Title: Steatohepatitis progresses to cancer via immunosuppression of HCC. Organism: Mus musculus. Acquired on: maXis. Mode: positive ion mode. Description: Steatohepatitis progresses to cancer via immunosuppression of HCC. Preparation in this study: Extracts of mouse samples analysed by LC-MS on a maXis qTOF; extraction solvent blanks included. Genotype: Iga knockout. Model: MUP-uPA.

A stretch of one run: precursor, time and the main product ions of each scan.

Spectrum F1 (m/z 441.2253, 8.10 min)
105.070 : 0.010
116.072 : 0.009
139.140 : 0.009
151.155 : 0.013
155.004 : 0.009
163.075 : 0.009
175.117 : 0.017
175.145 : 0.011
197.157 : 0.010
233.118 : 0.010
240.037 : 0.009
243.206 : 0.009
257.078 : 0.009
259.089 : 0.015
266.284 : 0.015
289.212 : 0.014
309.010 : 0.012
315.051 : 0.009
375.897 : 0.011
382.335 : 0.023
385.306 : 0.021
422.276 : 0.011
425.357 : 0.013
431.778 : 0.009
439.308 : 0.026
439.355 : 0.011
439.389 : 0.013
441.224 : 1.000

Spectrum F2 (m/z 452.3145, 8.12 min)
135.115 : 0.044
149.130 : 0.025
155.008 : 0.070
203.188 : 0.022
212.048 : 0.021
235.995 : 0.020
240.152 : 0.024
280.267 : 0.038
280.299 : 0.468
281.307 : 0.096
298.311 : 0.151
311.262 : 0.023
313.268 : 0.022
319.264 : 0.020
341.174 : 0.021
379.214 : 0.020
399.319 : 0.024
400.329 : 0.026
409.270 : 0.027
416.302 : 0.027
419.343 : 0.024
434.300 : 0.070
434.347 : 0.027
449.326 : 0.030
450.307 : 0.036
450.359 : 0.066
450.810 : 0.026
452.313 : 1.000

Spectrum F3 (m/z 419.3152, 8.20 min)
81.067 : 0.085
107.082 : 0.103
121.099 : 0.123
125.097 : 0.107
135.115 : 0.110
136.929 : 0.085
141.066 : 0.086
145.099 : 0.334
149.133 : 0.147
159.116 : 0.132
173.137 : 0.077
193.120 : 0.104
199.152 : 0.133
201.164 : 0.177
211.147 : 0.132
245.153 : 0.083
309.256 : 0.843
337.248 : 0.148
338.260 : 0.091
355.263 : 0.770
356.262 : 0.135
373.273 : 0.788
383.293 : 0.278
399.321 : 0.079
401.306 : 0.118
402.305 : 0.101
417.285 : 0.150
419.316 : 1.000

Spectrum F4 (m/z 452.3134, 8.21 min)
81.068 : 0.021
95.081 : 0.015
97.098 : 0.012
109.100 : 0.016
121.100 : 0.012
138.020 : 0.036
142.024 : 0.021
149.129 : 0.018
155.010 : 0.061
162.022 : 0.088
163.025 : 0.014
163.145 : 0.012
180.033 : 0.096
181.035 : 0.014
280.300 : 0.514
281.301 : 0.088
298.311 : 0.140
299.315 : 0.012
321.201 : 0.012
378.279 : 0.052
379.283 : 0.012
409.273 : 0.019
411.285 : 0.018
434.302 : 0.046
435.311 : 0.016
437.347 : 0.018
450.359 : 0.015
452.314 : 1.000

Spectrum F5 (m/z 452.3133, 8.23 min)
83.083 : 0.008
84.076 : 0.007
95.084 : 0.013
98.982 : 0.008
109.098 : 0.010
120.008 : 0.010
135.116 : 0.008
138.020 : 0.017
155.009 : 0.030
162.021 : 0.064
163.146 : 0.009
180.031 : 0.035
198.050 : 0.009
266.149 : 0.010
280.300 : 0.532
281.302 : 0.108
282.302 : 0.015
298.311 : 0.178
299.311 : 0.035
378.276 : 0.047
379.277 : 0.008
409.273 : 0.033
411.289 : 0.014
433.262 : 0.009
434.306 : 0.058
435.310 : 0.022
450.359 : 0.023
452.314 : 1.000

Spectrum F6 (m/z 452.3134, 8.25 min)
81.067 : 0.007
84.077 : 0.007
98.983 : 0.006
120.995 : 0.008
138.024 : 0.007
142.025 : 0.024
155.010 : 0.020
162.021 : 0.023
173.020 : 0.006
180.031 : 0.016
182.034 : 0.006
198.048 : 0.015
280.299 : 0.411
281.303 : 0.055
282.311 : 0.013
298.311 : 0.106
299.311 : 0.022
300.313 : 0.011
313.268 : 0.007
378.279 : 0.024
409.273 : 0.029
411.282 : 0.007
419.318 : 0.007
434.300 : 0.054
435.306 : 0.016
450.306 : 0.006
450.356 : 0.008
452.314 : 1.000

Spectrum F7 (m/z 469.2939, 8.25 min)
83.082 : 0.020
97.099 : 0.025
98.982 : 0.243
111.117 : 0.019
113.131 : 0.013
116.993 : 0.026
125.131 : 0.014
127.148 : 0.012
135.114 : 0.022
154.972 : 0.013
155.010 : 1.000
156.013 : 0.050
173.021 : 0.216
221.226 : 0.031
229.047 : 0.570
230.053 : 0.044
239.235 : 0.018
279.266 : 0.013
297.276 : 0.081
395.256 : 0.114
396.263 : 0.013
408.356 : 0.016
428.213 : 0.116
429.222 : 0.018
431.255 : 0.014
446.223 : 0.021
467.401 : 0.056
469.292 : 0.538

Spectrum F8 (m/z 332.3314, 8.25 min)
75.028 : 0.009
83.078 : 0.016
85.098 : 0.009
91.052 : 0.122
92.054 : 0.012
95.083 : 0.013
109.098 : 0.011
113.134 : 0.010
119.081 : 0.012
125.094 : 0.009
131.001 : 0.008
196.826 : 0.008
229.090 : 0.010
239.236 : 0.112
240.267 : 0.282
240.770 : 0.008
241.275 : 0.018
257.258 : 0.013
268.172 : 0.008
282.314 : 0.015
291.164 : 0.020
310.225 : 0.008
313.273 : 0.080
314.279 : 0.026
330.241 : 0.012
330.329 : 0.010
330.350 : 0.008
332.331 : 1.000

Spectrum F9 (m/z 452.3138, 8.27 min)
84.082 : 0.008
98.975 : 0.009
120.007 : 0.008
124.015 : 0.017
135.112 : 0.007
155.008 : 0.067
162.021 : 0.018
180.029 : 0.011
197.121 : 0.007
198.050 : 0.012
215.190 : 0.007
280.299 : 0.541
281.304 : 0.097
282.313 : 0.007
298.311 : 0.149
299.317 : 0.014
306.247 : 0.007
378.277 : 0.027
409.265 : 0.044
410.202 : 0.008
410.271 : 0.012
416.285 : 0.010
428.212 : 0.008
434.302 : 0.034
435.309 : 0.010
436.298 : 0.009
437.351 : 0.016
452.314 : 1.000

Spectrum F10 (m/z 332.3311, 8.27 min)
81.067 : 0.015
83.081 : 0.010
91.052 : 0.097
117.068 : 0.010
119.083 : 0.014
135.101 : 0.010
149.003 : 0.012
169.115 : 0.009
208.082 : 0.012
221.230 : 0.009
233.089 : 0.013
237.129 : 0.011
239.239 : 0.045
240.268 : 0.308
241.272 : 0.057
262.946 : 0.009
268.276 : 0.009
271.991 : 0.014
289.251 : 0.012
313.243 : 0.013
313.274 : 0.048
313.981 : 0.010
314.288 : 0.009
316.233 : 0.010
320.178 : 0.012
330.243 : 0.027
330.336 : 0.012
332.332 : 1.000

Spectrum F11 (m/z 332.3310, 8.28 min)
85.097 : 0.008
91.052 : 0.086
99.078 : 0.007
137.140 : 0.009
149.058 : 0.007
151.121 : 0.009
154.939 : 0.007
165.163 : 0.008
170.916 : 0.018
184.074 : 0.009
202.802 : 0.010
219.018 : 0.007
219.092 : 0.007
220.824 : 0.008
227.211 : 0.009
237.997 : 0.007
239.241 : 0.035
240.105 : 0.013
240.269 : 0.227
241.271 : 0.028
257.148 : 0.007
274.018 : 0.007
279.235 : 0.007
291.228 : 0.013
313.271 : 0.028
325.016 : 0.008
330.766 : 0.007
332.331 : 1.000

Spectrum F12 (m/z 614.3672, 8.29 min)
122.057 : 0.106
140.068 : 0.133
141.072 : 0.026
147.109 : 0.024
158.080 : 0.346
176.091 : 0.347
194.103 : 0.023
220.037 : 0.106
221.046 : 0.024
276.062 : 0.050
294.076 : 0.058
295.078 : 0.029
341.305 : 0.881
342.309 : 0.179
343.311 : 0.026
482.323 : 0.029
542.327 : 0.099
543.325 : 0.064
548.349 : 0.029
560.277 : 0.031
560.336 : 0.417
561.336 : 0.072
562.348 : 0.029
578.350 : 0.109
579.352 : 0.051
596.364 : 0.085
612.406 : 0.026
614.366 : 1.000

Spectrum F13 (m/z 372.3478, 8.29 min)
81.065 : 0.024
85.097 : 0.029
88.072 : 0.058
89.057 : 0.028
121.099 : 0.036
134.101 : 0.024
177.131 : 0.034
179.179 : 0.049
263.236 : 0.043
282.313 : 0.049
283.322 : 0.029
293.295 : 0.050
298.287 : 0.027
298.314 : 0.066
299.259 : 0.036
300.292 : 0.028
309.331 : 0.034
310.310 : 0.439
311.319 : 0.077
318.260 : 0.054
328.321 : 0.408
329.330 : 0.077
333.290 : 0.030
335.290 : 0.028
350.189 : 0.035
355.280 : 0.061
356.316 : 0.027
372.348 : 1.000

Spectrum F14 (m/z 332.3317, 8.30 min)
91.051 : 0.114
151.148 : 0.011
165.168 : 0.009
173.066 : 0.011
184.069 : 0.012
187.033 : 0.009
196.038 : 0.011
214.212 : 0.010
214.257 : 0.018
222.120 : 0.014
236.958 : 0.009
239.240 : 0.020
240.103 : 0.029
240.268 : 0.205
241.106 : 0.012
241.265 : 0.027
242.269 : 0.010
255.135 : 0.010
290.083 : 0.009
299.375 : 0.009
308.160 : 0.015
308.663 : 0.013
309.226 : 0.011
312.344 : 0.012
313.269 : 0.019
323.291 : 0.010
330.330 : 0.013
332.332 : 1.000

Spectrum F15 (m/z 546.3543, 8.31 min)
83.081 : 0.017
86.094 : 0.083
87.096 : 0.020
104.104 : 0.062
146.981 : 0.373
163.148 : 0.016
184.073 : 0.158
204.081 : 0.016
211.141 : 0.017
240.101 : 0.036
269.092 : 0.016
341.306 : 0.295
342.302 : 0.053
420.965 : 0.016
461.256 : 0.031
462.270 : 0.031
477.220 : 0.018
487.280 : 0.418
488.285 : 0.051
489.290 : 0.017
491.346 : 0.016
493.234 : 0.016
524.366 : 0.021
530.347 : 0.025
543.338 : 0.049
543.401 : 0.022
544.336 : 0.080
546.355 : 1.000

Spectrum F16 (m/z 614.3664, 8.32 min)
122.058 : 0.111
140.069 : 0.148
158.081 : 0.200
176.061 : 0.017
176.091 : 0.244
184.071 : 0.019
220.036 : 0.098
229.224 : 0.024
276.063 : 0.039
294.077 : 0.082
295.072 : 0.021
319.226 : 0.019
341.305 : 0.737
342.306 : 0.160
419.314 : 0.017
482.324 : 0.018
542.321 : 0.089
543.324 : 0.030
546.368 : 0.016
560.334 : 0.425
561.337 : 0.088
562.341 : 0.029
578.344 : 0.105
579.342 : 0.062
596.359 : 0.076
597.356 : 0.024
611.360 : 0.016
614.365 : 1.000

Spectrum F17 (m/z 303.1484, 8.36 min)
81.106 : 0.180
88.036 : 0.623
89.038 : 0.162
95.082 : 0.149
118.917 : 0.355
136.929 : 0.912
139.029 : 0.149
154.939 : 1.000
172.952 : 0.434
184.071 : 0.452
190.961 : 0.351
192.959 : 0.184
198.966 : 0.180
210.970 : 0.588
214.187 : 0.276
228.976 : 0.443
233.147 : 0.171
240.106 : 0.228
246.987 : 0.557
247.981 : 0.382
270.144 : 0.202
281.792 : 0.202
283.135 : 0.338
289.798 : 0.162
291.168 : 0.710
292.115 : 0.180
292.147 : 0.583
301.142 : 0.158

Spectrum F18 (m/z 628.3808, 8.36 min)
83.047 : 0.067
122.058 : 0.375
134.058 : 0.089
140.067 : 0.067
152.069 : 0.426
157.161 : 0.083
170.083 : 0.126
188.091 : 0.588
195.137 : 0.099
206.103 : 0.302
220.036 : 0.391
276.062 : 0.367
300.103 : 0.097
341.301 : 0.081
480.766 : 0.071
544.276 : 0.083
544.345 : 0.919
545.344 : 0.386
546.346 : 0.107
574.338 : 0.142
592.270 : 0.075
592.360 : 0.306
594.371 : 0.101
610.372 : 0.114
611.367 : 0.160
612.397 : 0.077
625.336 : 0.075
628.384 : 1.000

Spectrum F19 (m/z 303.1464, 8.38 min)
88.037 : 0.323
89.040 : 0.090
113.129 : 0.083
118.918 : 0.587
136.928 : 1.000
154.939 : 0.411
172.952 : 0.385
174.949 : 0.088
184.072 : 0.135
190.962 : 0.124
192.956 : 0.394
210.968 : 0.380
226.207 : 0.090
228.974 : 0.352
246.987 : 0.432
257.137 : 0.095
260.998 : 0.095
262.131 : 0.083
267.260 : 0.093
270.149 : 0.297
279.149 : 0.283
282.172 : 0.261
283.144 : 0.128
288.159 : 0.204
291.173 : 0.197
292.142 : 0.364
301.151 : 0.192
301.202 : 0.121

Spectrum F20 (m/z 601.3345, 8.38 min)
104.107 : 0.030
117.075 : 0.039
123.114 : 0.041
141.167 : 0.020
155.010 : 0.053
173.017 : 0.026
181.059 : 0.019
184.072 : 0.348
185.075 : 0.064
214.126 : 0.019
256.128 : 0.020
258.109 : 0.021
261.042 : 0.026
262.052 : 0.030
317.064 : 0.027
341.247 : 0.027
341.306 : 1.000
342.225 : 0.020
342.307 : 0.237
343.308 : 0.038
495.246 : 0.023
565.316 : 0.037
583.324 : 0.243
584.327 : 0.050
585.329 : 0.020
598.388 : 0.301
599.383 : 0.140
599.474 : 0.022

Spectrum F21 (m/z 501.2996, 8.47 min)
98.978 : 0.052
120.963 : 0.045
136.931 : 0.085
192.959 : 0.045
195.002 : 0.112
221.150 : 0.042
232.184 : 0.047
247.241 : 0.043
290.690 : 0.045
327.290 : 1.000
328.294 : 0.085
341.305 : 0.274
341.736 : 0.048
342.309 : 0.081
344.274 : 0.049
443.265 : 0.170
457.193 : 0.048
459.212 : 0.043
461.262 : 0.994
462.271 : 0.245
470.773 : 0.061
477.218 : 0.053
481.295 : 0.086
485.338 : 0.085
498.339 : 0.047
499.294 : 0.052
499.336 : 0.085
501.304 : 0.297

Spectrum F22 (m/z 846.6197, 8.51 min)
104.105 : 0.062
146.980 : 0.035
341.305 : 0.043
342.308 : 0.013
487.280 : 0.320
488.283 : 0.072
489.284 : 0.017
546.353 : 1.000
547.357 : 0.266
548.359 : 0.040

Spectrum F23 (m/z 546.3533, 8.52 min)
86.094 : 0.035
104.105 : 0.233
105.107 : 0.010
146.980 : 0.050
164.993 : 0.006
184.074 : 0.042
341.304 : 0.063
342.309 : 0.010
443.256 : 0.010
487.280 : 0.509
488.283 : 0.130
489.286 : 0.016
506.360 : 0.011
507.362 : 0.006
513.809 : 0.006
524.372 : 0.006
543.346 : 0.117
543.846 : 0.059
544.347 : 0.032
544.851 : 0.013
546.353 : 1.000

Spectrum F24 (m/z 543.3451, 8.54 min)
86.093 : 0.073
102.052 : 0.011
104.105 : 0.403
105.109 : 0.021
146.980 : 0.119
176.993 : 0.019
184.074 : 0.031
341.305 : 0.108
342.309 : 0.027
343.661 : 0.011
443.255 : 0.016
477.229 : 0.012
487.280 : 1.000
488.285 : 0.184
489.283 : 0.021
506.362 : 0.030
507.360 : 0.014
513.814 : 0.027
524.367 : 0.018
541.338 : 0.029
543.344 : 0.358

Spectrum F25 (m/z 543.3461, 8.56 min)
86.094 : 0.060
104.104 : 0.355
105.111 : 0.018
146.981 : 0.122
159.100 : 0.013
162.946 : 0.017
181.028 : 0.015
184.074 : 0.028
216.981 : 0.015
323.238 : 0.014
341.262 : 0.012
341.308 : 0.193
342.304 : 0.012
359.250 : 0.014
371.669 : 0.012
383.715 : 0.011
429.811 : 0.011
433.286 : 0.014
443.257 : 0.028
477.221 : 0.016
487.279 : 1.000
488.283 : 0.224
506.367 : 0.059
513.802 : 0.017
524.372 : 0.012
525.365 : 0.012
541.339 : 0.021
543.347 : 0.327

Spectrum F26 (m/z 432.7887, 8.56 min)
91.025 : 0.050
102.051 : 0.046
134.023 : 0.046
136.930 : 0.111
158.038 : 0.059
166.051 : 0.118
172.954 : 0.045
184.071 : 0.269
228.973 : 0.088
244.987 : 0.051
258.037 : 0.061
291.169 : 0.142
299.674 : 0.114
303.234 : 0.045
321.212 : 0.068
323.224 : 0.052
339.221 : 0.076
357.229 : 0.093
358.235 : 0.074
366.297 : 0.122
367.302 : 0.048
375.242 : 0.064
414.303 : 0.046
415.320 : 0.051
426.809 : 0.048
430.300 : 0.135
431.282 : 0.129
432.787 : 1.000

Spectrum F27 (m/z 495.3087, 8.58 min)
81.066 : 0.052
95.082 : 0.085
98.982 : 0.284
104.103 : 0.106
109.102 : 0.078
121.097 : 0.045
133.083 : 0.050
140.064 : 0.128
155.010 : 1.000
156.017 : 0.052
173.021 : 0.486
184.072 : 0.200
221.153 : 0.045
223.044 : 0.045
229.045 : 0.822
247.059 : 0.213
249.255 : 0.065
323.293 : 0.104
341.295 : 0.047
347.233 : 0.281
347.741 : 0.060
355.310 : 0.052
361.232 : 0.064
445.329 : 0.047
461.328 : 0.063
479.336 : 0.067
493.380 : 0.058
495.310 : 0.622

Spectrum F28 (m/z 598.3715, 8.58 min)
79.051 : 0.049
122.058 : 0.542
140.069 : 0.061
151.148 : 0.047
158.079 : 0.403
163.145 : 0.068
176.090 : 0.255
184.073 : 0.280
199.178 : 0.080
220.033 : 0.162
247.240 : 0.070
276.060 : 0.226
283.263 : 0.792
284.266 : 0.056
341.299 : 0.088
415.257 : 0.055
450.282 : 0.050
466.329 : 0.119
526.327 : 0.051
544.338 : 0.943
545.284 : 0.050
545.342 : 0.202
562.355 : 0.241
580.372 : 0.107
582.399 : 0.045
595.369 : 0.094
596.369 : 0.106
598.374 : 1.000

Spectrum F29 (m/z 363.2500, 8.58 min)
133.081 : 0.038
170.994 : 0.036
173.065 : 0.038
177.088 : 0.028
189.131 : 0.056
189.159 : 0.029
208.171 : 0.041
209.079 : 0.046
213.002 : 0.034
217.275 : 0.034
264.276 : 0.028
265.109 : 0.036
279.015 : 0.029
282.143 : 0.070
291.141 : 0.043
300.197 : 0.034
309.295 : 0.031
315.180 : 0.034
317.182 : 0.039
323.154 : 0.047
329.682 : 0.044
330.715 : 0.038
333.222 : 0.046
335.166 : 0.034
340.652 : 0.039
347.293 : 0.029
361.350 : 0.029
363.252 : 1.000

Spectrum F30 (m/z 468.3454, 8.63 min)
75.040 : 0.032
85.098 : 0.015
98.980 : 0.013
124.015 : 0.010
142.025 : 0.050
155.009 : 0.038
173.020 : 0.013
198.052 : 0.014
283.177 : 0.019
294.315 : 0.229
295.317 : 0.058
312.327 : 0.054
313.330 : 0.020
327.325 : 0.024
392.288 : 0.028
393.295 : 0.009
407.294 : 0.017
423.289 : 0.026
425.304 : 0.303
426.305 : 0.054
448.315 : 0.039
449.318 : 0.013
450.335 : 0.127
451.337 : 0.036
466.329 : 0.739
468.345 : 1.000

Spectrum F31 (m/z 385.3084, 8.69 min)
117.073 : 0.053
119.083 : 0.129
123.117 : 0.070
129.124 : 0.041
134.104 : 0.041
135.063 : 0.054
137.123 : 0.040
143.069 : 0.041
147.117 : 0.040
155.102 : 0.045
165.157 : 0.053
177.129 : 0.075
201.164 : 0.075
203.189 : 0.118
224.176 : 0.046
235.158 : 0.064
262.149 : 0.048
275.199 : 0.056
279.214 : 0.051
303.233 : 0.061
321.259 : 0.045
338.333 : 0.046
339.270 : 0.096
346.658 : 0.045
365.731 : 0.041
366.234 : 0.049
372.196 : 0.043
385.311 : 1.000

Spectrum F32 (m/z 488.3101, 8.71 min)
120.963 : 0.053
136.932 : 0.030
145.997 : 0.028
154.947 : 0.015
176.991 : 0.190
180.947 : 0.017
294.309 : 0.020
308.943 : 0.051
313.334 : 0.014
346.955 : 0.024
427.261 : 0.049
428.266 : 0.030
443.310 : 0.021
444.319 : 0.063
445.269 : 0.488
446.272 : 0.058
447.275 : 0.034
461.228 : 0.020
471.354 : 0.015
473.359 : 0.019
479.240 : 0.049
480.242 : 0.014
485.310 : 0.070
485.812 : 0.035
486.291 : 0.016
486.327 : 0.041
486.809 : 0.016
488.312 : 1.000

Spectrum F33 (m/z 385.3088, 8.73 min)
95.084 : 0.049
109.092 : 0.049
121.102 : 0.049
135.120 : 0.055
148.121 : 0.055
149.129 : 0.056
159.114 : 0.071
161.129 : 0.069
187.142 : 0.095
189.156 : 0.071
219.171 : 0.060
233.016 : 0.053
243.173 : 0.075
255.135 : 0.064
277.213 : 0.071
321.249 : 0.111
327.165 : 0.056
328.160 : 0.113
333.224 : 0.051
338.336 : 0.089
339.353 : 0.082
340.280 : 0.109
352.329 : 0.064
355.177 : 0.062
367.177 : 0.062
367.654 : 0.051
379.265 : 0.055
385.312 : 1.000

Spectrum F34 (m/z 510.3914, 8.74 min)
75.046 : 0.014
86.094 : 0.040
97.096 : 0.012
104.105 : 0.350
119.084 : 0.011
123.117 : 0.012
124.997 : 0.087
155.008 : 0.017
166.065 : 0.027
184.073 : 0.196
185.074 : 0.024
186.013 : 0.011
241.176 : 0.011
288.180 : 0.012
294.314 : 0.014
338.304 : 0.047
339.309 : 0.030
341.301 : 0.011
348.240 : 0.035
367.323 : 0.063
368.323 : 0.016
423.290 : 0.011
490.340 : 0.019
491.336 : 0.012
495.392 : 0.019
507.368 : 0.017
508.375 : 0.175
510.391 : 1.000

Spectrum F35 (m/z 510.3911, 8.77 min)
86.093 : 0.060
104.079 : 0.009
104.104 : 0.358
112.026 : 0.012
124.998 : 0.079
133.099 : 0.012
142.026 : 0.017
155.010 : 0.017
166.062 : 0.031
181.026 : 0.014
184.073 : 0.263
185.076 : 0.027
189.161 : 0.010
240.097 : 0.048
341.302 : 0.017
348.247 : 0.047
348.745 : 0.020
349.251 : 0.011
367.317 : 0.036
380.271 : 0.009
425.302 : 0.011
490.314 : 0.010
491.386 : 0.010
495.327 : 0.009
507.329 : 0.014
508.269 : 0.010
508.376 : 0.375
510.392 : 1.000

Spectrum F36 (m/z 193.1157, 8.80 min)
89.057 : 0.521
123.957 : 0.333
135.042 : 0.458
146.163 : 0.333
151.945 : 0.438
160.977 : 0.375
169.965 : 0.292
193.115 : 1.000

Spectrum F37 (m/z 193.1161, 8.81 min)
95.082 : 0.386
130.999 : 0.860
134.060 : 0.438
135.042 : 0.298
135.081 : 0.491
149.011 : 1.000
150.934 : 0.368
159.971 : 0.368
163.981 : 0.333
167.024 : 0.368
169.958 : 0.404
171.014 : 0.421
171.957 : 0.509

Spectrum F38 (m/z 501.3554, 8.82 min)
88.035 : 0.017
97.098 : 0.018
105.003 : 0.015
120.077 : 0.019
123.115 : 0.025
125.095 : 0.020
127.033 : 0.015
131.067 : 0.017
149.113 : 0.018
161.097 : 0.019
235.106 : 0.018
303.158 : 0.017
305.168 : 0.015
311.192 : 0.018
344.699 : 0.015
348.260 : 0.016
355.237 : 0.016
356.218 : 0.016
370.284 : 0.017
383.178 : 0.020
391.292 : 0.021
396.242 : 0.015
435.253 : 0.018
453.142 : 0.020
482.337 : 0.016
499.326 : 0.101
499.404 : 0.023
501.358 : 1.000

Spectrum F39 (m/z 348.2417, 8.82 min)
88.053 : 0.023
97.064 : 0.032
109.097 : 0.025
117.063 : 0.023
121.032 : 0.023
121.098 : 0.044
123.115 : 0.028
131.001 : 0.093
135.115 : 0.034
149.012 : 0.062
195.173 : 0.043
223.049 : 0.052
230.139 : 0.068
230.180 : 0.023
237.219 : 0.100
255.236 : 0.045
293.141 : 0.023
293.178 : 0.115
311.101 : 0.024
311.191 : 0.352
311.256 : 0.088
312.260 : 0.031
313.267 : 0.027
329.198 : 0.141
329.265 : 0.064
330.199 : 0.034
346.275 : 0.035
348.244 : 1.000

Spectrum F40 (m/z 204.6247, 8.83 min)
81.067 : 0.081
82.976 : 0.036
85.063 : 0.037
95.083 : 0.048
97.099 : 0.039
98.971 : 0.030
109.101 : 0.052
112.989 : 0.085
115.113 : 0.039
119.086 : 0.052
125.131 : 0.031
131.000 : 0.566
135.118 : 0.066
136.049 : 0.051
137.131 : 0.052
149.012 : 0.486
149.135 : 0.049
154.128 : 0.033
163.071 : 0.028
164.984 : 0.049
167.024 : 0.237
177.143 : 0.043
184.109 : 0.052
185.030 : 0.033
191.962 : 0.027
192.935 : 0.030
193.118 : 1.000
202.122 : 0.101

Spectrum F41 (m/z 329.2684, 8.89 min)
81.064 : 0.083
82.072 : 0.079
83.081 : 0.140
85.101 : 0.081
94.045 : 0.074
95.084 : 0.194
97.098 : 0.175
109.099 : 0.092
121.101 : 0.315
123.040 : 0.077
123.115 : 0.092
131.907 : 0.087
135.113 : 0.208
149.129 : 0.247
153.122 : 0.134
163.151 : 0.128
177.162 : 0.141
219.213 : 0.517
220.213 : 0.106
237.221 : 1.000
238.220 : 0.349
255.230 : 0.104
256.236 : 0.085
311.258 : 0.557
312.263 : 0.106
327.260 : 0.096
327.382 : 0.347
329.271 : 0.524

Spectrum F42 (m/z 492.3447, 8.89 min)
95.084 : 0.029
124.022 : 0.019
142.024 : 0.024
155.010 : 0.018
173.016 : 0.019
184.071 : 0.051
189.173 : 0.018
211.145 : 0.016
224.064 : 0.016
233.157 : 0.018
320.332 : 0.368
321.332 : 0.117
322.339 : 0.023
324.323 : 0.038
333.184 : 0.017
338.342 : 0.133
339.342 : 0.022
341.316 : 0.029
355.322 : 0.129
363.285 : 0.018
418.307 : 0.027
435.280 : 0.023
473.364 : 0.029
474.321 : 0.038
475.380 : 0.020
478.323 : 0.060
489.358 : 0.047
492.346 : 1.000

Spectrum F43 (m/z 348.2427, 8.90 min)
81.066 : 0.013
93.022 : 0.013
95.086 : 0.022
109.098 : 0.016
111.113 : 0.017
112.024 : 0.014
121.015 : 0.012
121.098 : 0.024
130.999 : 0.024
149.011 : 0.065
151.094 : 0.017
219.209 : 0.047
220.214 : 0.013
223.049 : 0.024
230.133 : 0.041
237.219 : 0.097
238.221 : 0.021
255.215 : 0.018
293.180 : 0.045
311.191 : 0.179
311.255 : 0.054
312.189 : 0.017
312.269 : 0.012
315.185 : 0.012
329.198 : 0.119
329.267 : 0.100
330.277 : 0.020
348.244 : 1.000

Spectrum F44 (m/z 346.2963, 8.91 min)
83.082 : 0.122
112.026 : 0.082
131.001 : 0.178
136.119 : 0.123
149.012 : 0.189
182.975 : 0.071
193.114 : 0.071
219.211 : 0.101
223.046 : 0.280
230.133 : 0.213
237.219 : 0.320
239.138 : 0.093
240.266 : 0.101
255.216 : 0.075
281.206 : 0.069
293.178 : 0.179
298.260 : 0.174
311.190 : 1.000
311.253 : 0.103
312.189 : 0.157
312.232 : 0.082
312.256 : 0.082
313.192 : 0.088
327.292 : 0.080
328.318 : 0.097
329.199 : 0.765
329.272 : 0.277
344.259 : 0.292

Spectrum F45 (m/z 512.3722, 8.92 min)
104.105 : 0.101
131.000 : 0.049
149.016 : 0.048
149.131 : 0.030
193.111 : 0.042
223.049 : 0.059
230.135 : 0.095
267.267 : 0.033
293.178 : 0.074
311.189 : 0.217
311.251 : 0.030
312.193 : 0.038
329.200 : 0.092
339.286 : 0.028
341.305 : 0.384
342.312 : 0.088
348.242 : 1.000
348.747 : 0.404
349.245 : 0.101
368.757 : 0.032
369.253 : 0.031
385.223 : 0.047
471.281 : 0.030
494.408 : 0.030
509.389 : 0.043
509.457 : 0.037
510.378 : 0.137
512.373 : 0.178

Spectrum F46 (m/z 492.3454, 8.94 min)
84.081 : 0.042
93.068 : 0.042
107.085 : 0.045
155.009 : 0.196
184.073 : 0.077
201.046 : 0.042
279.156 : 0.048
311.187 : 0.062
320.331 : 0.308
321.335 : 0.099
338.343 : 0.152
340.219 : 0.049
355.321 : 0.214
356.325 : 0.062
418.308 : 0.068
419.330 : 0.053
455.345 : 0.048
457.322 : 0.048
458.367 : 0.056
473.349 : 0.094
474.366 : 0.054
478.331 : 0.041
489.290 : 0.038
489.349 : 0.141
490.257 : 0.038
490.344 : 0.056
490.388 : 0.045
492.345 : 1.000

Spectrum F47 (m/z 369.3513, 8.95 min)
77.035 : 0.098
81.063 : 0.179
95.083 : 0.153
97.097 : 0.160
109.091 : 0.117
111.084 : 0.101
135.114 : 0.107
147.117 : 0.104
175.151 : 0.137
189.168 : 0.127
203.181 : 0.218
205.112 : 0.121
208.996 : 0.121
211.142 : 0.137
213.955 : 0.094
215.780 : 0.104
259.234 : 0.104
267.040 : 0.124
294.186 : 0.130
311.193 : 0.137
329.204 : 0.104
330.863 : 0.114
348.244 : 0.489
348.756 : 0.208
349.253 : 0.117
350.236 : 0.179
367.281 : 0.476
369.353 : 1.000

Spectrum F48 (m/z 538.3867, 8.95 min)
86.096 : 0.021
88.037 : 0.012
95.083 : 0.012
104.105 : 0.125
106.046 : 0.020
124.997 : 0.045
155.008 : 0.009
166.061 : 0.007
184.073 : 0.434
185.076 : 0.020
258.107 : 0.008
277.219 : 0.009
318.206 : 0.007
355.320 : 0.082
356.325 : 0.011
368.312 : 0.012
373.750 : 0.008
435.288 : 0.021
436.300 : 0.007
517.344 : 0.007
519.383 : 0.007
520.379 : 0.044
522.321 : 0.020
535.348 : 0.009
535.407 : 0.009
536.360 : 0.016
536.408 : 0.065
538.387 : 1.000

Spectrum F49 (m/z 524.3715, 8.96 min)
86.094 : 0.051
88.037 : 0.031
104.105 : 0.302
106.049 : 0.037
125.000 : 0.071
155.006 : 0.040
159.106 : 0.031
173.024 : 0.057
184.014 : 0.028
184.072 : 0.602
185.076 : 0.062
281.162 : 0.029
335.165 : 0.030
339.277 : 0.035
341.305 : 0.415
342.307 : 0.048
353.308 : 0.281
354.298 : 0.045
363.259 : 0.033
421.266 : 0.059
484.244 : 0.029
489.301 : 0.028
504.372 : 0.029
508.306 : 0.146
521.298 : 0.034
522.349 : 0.130
522.415 : 0.027
524.372 : 1.000

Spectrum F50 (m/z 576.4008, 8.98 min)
86.093 : 0.027
88.036 : 0.024
93.069 : 0.017
99.894 : 0.020
104.104 : 0.271
106.112 : 0.021
123.114 : 0.017
124.999 : 0.078
135.077 : 0.018
135.113 : 0.023
155.012 : 0.027
184.072 : 0.542
185.076 : 0.033
251.313 : 0.020
258.112 : 0.027
265.042 : 0.025
309.189 : 0.021
313.286 : 0.024
393.336 : 0.051
397.274 : 0.019
399.339 : 0.018
555.379 : 0.018
558.386 : 0.028
573.380 : 0.071
573.433 : 0.026
574.353 : 0.019
574.383 : 0.025
576.404 : 1.000

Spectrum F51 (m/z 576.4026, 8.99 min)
104.104 : 0.261
105.108 : 0.041
106.052 : 0.024
135.116 : 0.044
139.110 : 0.033
147.123 : 0.028
159.117 : 0.026
184.073 : 0.824
185.074 : 0.058
233.181 : 0.023
245.151 : 0.025
245.226 : 0.029
323.120 : 0.026
355.239 : 0.023
393.199 : 0.041
393.345 : 0.047
394.336 : 0.039
403.774 : 0.024
558.154 : 0.028
558.382 : 0.034
559.398 : 0.033
562.352 : 0.026
569.874 : 0.026
573.375 : 0.102
574.353 : 0.040
574.397 : 0.047
574.455 : 0.030
576.403 : 1.000
